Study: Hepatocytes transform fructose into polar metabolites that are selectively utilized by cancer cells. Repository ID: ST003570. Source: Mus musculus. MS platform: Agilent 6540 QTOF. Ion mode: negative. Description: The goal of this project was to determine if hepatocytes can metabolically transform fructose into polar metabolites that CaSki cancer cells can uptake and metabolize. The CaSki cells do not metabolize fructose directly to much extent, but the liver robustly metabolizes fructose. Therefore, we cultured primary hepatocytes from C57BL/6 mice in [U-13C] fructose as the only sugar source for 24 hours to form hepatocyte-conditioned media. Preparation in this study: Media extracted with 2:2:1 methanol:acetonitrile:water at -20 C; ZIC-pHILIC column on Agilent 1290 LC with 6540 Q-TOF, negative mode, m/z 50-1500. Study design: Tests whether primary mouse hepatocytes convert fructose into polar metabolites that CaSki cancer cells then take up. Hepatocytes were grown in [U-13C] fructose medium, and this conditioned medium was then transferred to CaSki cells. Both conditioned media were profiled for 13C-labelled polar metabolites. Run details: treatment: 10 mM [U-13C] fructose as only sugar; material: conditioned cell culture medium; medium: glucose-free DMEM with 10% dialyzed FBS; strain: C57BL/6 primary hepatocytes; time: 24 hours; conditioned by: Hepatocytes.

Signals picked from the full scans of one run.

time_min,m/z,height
2.77,201.042,2.7e3
2.77,216.013,2.5e3
2.77,111.008,2.1e3
2.77,219.985,2.0e3
2.77,336.906,1.8e3
2.77,719.769,1.8e3
2.77,207.059,1.3e3
2.77,350.873,1.1e3
2.77,455.330,1.0e3
2.77,59.009,9.8e2
2.77,237.993,9.7e2
2.77,442.113,9.6e2
2.77,300.955,9.3e2
2.77,1354.555,9.1e2
2.77,74.024,8.7e2
2.77,408.857,7.9e2
2.77,951.198,7.2e2
2.77,196.870,7.1e2
2.79,342.102,1.8e3
2.79,207.062,1.6e3
2.79,234.985,1.3e3
2.79,707.193,1.2e3
2.79,253.077,1.1e3
2.79,237.936,1.0e3
2.80,246.043,2.0e3
2.80,154.012,1.8e3
2.80,303.964,9.4e2
2.80,168.065,8.8e2
2.80,238.934,7.5e2
2.80,182.933,7.2e2
2.80,586.012,6.8e2
2.82,179.057,2.8e3
2.82,96.980,1.4e3
2.82,268.028,1.1e3
2.82,580.813,1.0e3
2.82,442.117,9.1e2
2.82,1076.673,8.8e2
2.82,971.693,8.2e2
2.82,194.869,8.1e2
2.82,212.838,7.9e2
